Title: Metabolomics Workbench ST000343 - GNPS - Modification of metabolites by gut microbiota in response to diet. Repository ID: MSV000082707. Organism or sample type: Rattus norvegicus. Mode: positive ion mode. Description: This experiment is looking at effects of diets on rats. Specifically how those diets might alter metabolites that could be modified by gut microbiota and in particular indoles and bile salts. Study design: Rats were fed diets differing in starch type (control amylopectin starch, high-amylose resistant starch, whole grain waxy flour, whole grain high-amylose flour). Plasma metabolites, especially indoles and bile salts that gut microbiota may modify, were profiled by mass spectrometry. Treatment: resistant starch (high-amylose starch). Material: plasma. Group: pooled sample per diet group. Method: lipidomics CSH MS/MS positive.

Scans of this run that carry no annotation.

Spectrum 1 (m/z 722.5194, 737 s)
# +++, >40%
59.0608	60.0816
# ++, 10-40%
66.0455	174.0752	397.2874	439.1923	663.4646
# +, <10%
60.0582	90.8691	147.0920	187.8348	192.1351	309.7713	337.0463	369.2369	388.8051	391.9012	398.9277	453.1159	469.2014	534.6416	551.3087	569.4840	610.7996	663.5770	664.4294	667.8356	672.3781

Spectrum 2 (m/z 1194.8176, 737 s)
# +++, >40%
260.1757	785.3699	841.4447	1194.8043
# ++, 10-40%
138.0962	239.2375	259.1631	329.8019	426.1660	675.3853	731.4084	786.3532	787.4963	843.5602	843.6611	843.8069	864.1194	890.7436	891.7894	891.8638	892.7963	897.4611	920.8088	920.8828	925.1480	993.8885	1073.6370	1100.7955

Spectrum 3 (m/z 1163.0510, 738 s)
# +++, >40%
889.7800
# ++, 10-40%
349.2635	350.2692	447.1811	483.3271	599.8560	651.5436	861.7469	890.6737	1055.8229	1070.4600	1145.9952
# +, <10%
81.9494	90.0943	95.0496	245.7477	451.3837	597.8315	696.4645	731.4239	795.5291	835.0027	875.1765	889.9966	894.7459	1006.7173	1109.7119	1147.0276

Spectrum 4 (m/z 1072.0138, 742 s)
# +++, >40%
45.0445
# ++, 10-40%
97.0978	125.1268	383.0048	499.3327	584.7888	1016.4346
# +, <10%
97.1330	121.8508	151.1906	228.9892	273.0007	304.7196	399.3622	399.7996	433.1065	442.3841	468.4293	499.5364	713.9750	721.2823	733.3049	789.2712	908.0535	912.2297	934.1494	987.4684	993.1261

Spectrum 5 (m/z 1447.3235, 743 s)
# +++, >40%
111.0461	633.5223	1146.0071	1174.0667
# ++, 10-40%
127.9041	198.0635	238.1483	239.2346	257.9297	290.7672	349.2847	355.7090	406.3846	488.6709	633.5909	727.5301	798.5130	861.7147	861.7846	872.7883	889.7879	917.8252	918.8197	1144.1049	1144.2334	1146.1689	1173.9309	1174.6167

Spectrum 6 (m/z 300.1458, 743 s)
# +++, >40%
106.0641
# ++, 10-40%
44.0480	72.0425	93.0567	133.0138	162.9978	222.0716	300.1419
# +, <10%
44.0648	45.0354	59.0319	85.1036	105.0787	106.1425	138.0288	148.0233	165.0413	193.8491	236.0898	270.0984

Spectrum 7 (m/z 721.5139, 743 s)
# +++, >40%
59.0599
# ++, 10-40%
137.1257	137.1593	459.7433	606.8005	663.4752
# +, <10%
80.0574	82.9143	105.0729	157.7981	205.2566	240.1871	290.9778	342.2962	397.2769	427.2926	462.4131	487.8970	496.2938	512.6910	516.9593	530.0157	531.8952	556.2479	580.5471	589.5314	627.5450	703.3179

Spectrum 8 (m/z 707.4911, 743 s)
# +++, >40%
45.0458
# ++, 10-40%
216.9148	292.2907	323.2475	607.3928	663.4426
# +, <10%
120.0186	157.0954	157.9818	164.9301	208.7773	247.1463	268.2162	278.1215	292.9457	342.7324	351.6585	352.8767	364.1987	396.7740	443.1335	501.5155	533.0483	551.8015	599.8146	615.2025	634.0074	659.7657

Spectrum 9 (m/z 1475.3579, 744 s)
# +++, >40%
349.2820	889.7619	917.8143	1174.0242
# ++, 10-40%
87.9147	87.9630	128.1250	246.2164	312.9740	325.1637	361.8896	377.3107	395.9512	592.1995	592.2421	614.2203	649.9438	714.7885	742.9966	849.6689	860.4406	889.8348	898.9047	918.1185	922.1882	923.1663	1174.1479	1174.9918

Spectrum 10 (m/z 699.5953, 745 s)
# +++, >40%
73.0285	105.0000
# ++, 10-40%
58.9932	59.0184	83.0820	85.0991	107.0159	123.0117	139.0827	209.0514	340.8424	415.1976	429.3303	447.3032	447.3613	562.5554	639.8316
# +, <10%
107.0428	283.2792	302.9846	306.3735	322.1349	335.7502	337.8585	517.5410	599.6641	609.8813	633.9550

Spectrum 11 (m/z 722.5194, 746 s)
# +++, >40%
59.0616	60.0788
# ++, 10-40%
45.0452	56.0012	156.1390	551.3228	605.0577	607.3771	615.3451	663.4369
# +, <10%
62.9427	139.0742	139.1028	149.1138	209.9907	335.2680	352.9630	382.4133	463.6801	484.3509	484.5546	491.4168	492.9979	551.3892	607.4424	611.3051	682.1202	682.2885

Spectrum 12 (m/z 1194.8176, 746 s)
# +++, >40%
675.3460	785.3599	841.3790	1194.8239
# ++, 10-40%
85.0725	128.9314	230.1029	259.1643	280.7902	290.6864	303.2172	455.3810	563.2318	563.2962	679.6470	729.2812	731.4251	732.4087	787.4825	805.1818	817.1896	850.8452	860.0683	892.7826	897.5162	904.8899	953.5190	1184.6422
